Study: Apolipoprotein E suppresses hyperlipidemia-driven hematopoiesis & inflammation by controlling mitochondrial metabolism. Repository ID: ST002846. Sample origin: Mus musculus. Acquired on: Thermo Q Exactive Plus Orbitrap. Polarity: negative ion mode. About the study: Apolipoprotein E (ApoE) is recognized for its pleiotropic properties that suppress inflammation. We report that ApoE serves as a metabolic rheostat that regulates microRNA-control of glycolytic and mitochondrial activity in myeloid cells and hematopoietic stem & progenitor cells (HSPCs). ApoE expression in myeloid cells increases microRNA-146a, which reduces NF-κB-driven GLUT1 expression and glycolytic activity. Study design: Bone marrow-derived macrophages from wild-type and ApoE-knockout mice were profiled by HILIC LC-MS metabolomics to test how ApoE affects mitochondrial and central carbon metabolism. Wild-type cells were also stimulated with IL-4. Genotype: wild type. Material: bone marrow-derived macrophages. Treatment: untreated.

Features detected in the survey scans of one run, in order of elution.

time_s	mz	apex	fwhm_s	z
265	225.1133	7.9e4	12	-
265	178.0957	6.7e4	7	-
267	162.9141	1.1e6	54	-
267	207.0665	5.6e5	34	-
267	159.9194	5.3e5	54	-
267	250.0572	4.2e5	56	-
267	200.9099	3.1e5	34	-
267	251.8903	1.1e5	25	-
267	245.2971	1.0e5	13	-
267	212.8349	1.0e5	32	-
267	243.9201	9.4e4	7	-
267	264.0725	8.0e4	20	-
268	210.2668	4.6e5	15	-
268	244.2971	2.7e5	15	-
268	246.2974	9.5e4	12	-
268	147.1520	9.3e4	10	-
268	119.1706	9.3e4	12	-
268	162.1286	6.7e4	10	-
268	146.5978	6.3e4	30	-
268	200.0933	5.4e4	15	-
270	61.9379	1.2e6	10	-
270	62.0894	1.1e6	10	-
270	61.9825	3.1e5	10	-
270	61.9939	3.1e5	18	-
270	114.9364	2.6e5	56	-
270	209.6354	2.5e5	17	-
270	243.5063	1.6e5	17	-
270	210.0561	8.3e4	7	-
270	164.0721	6.9e4	12	-
270	245.0969	6.6e4	8	-
270	66.0179	6.3e4	8	-
270	244.0333	5.6e4	7	-
272	181.0146	8.8e5	12	-
272	225.9996	8.7e5	8	-
272	304.0792	7.6e5	49	-
272	62.0014	6.8e5	12	-
272	348.8698	2.6e5	59	-
272	165.0196	2.0e5	51	-
272	534.7986	1.6e5	45	-
272	197.0933	1.4e5	49	-
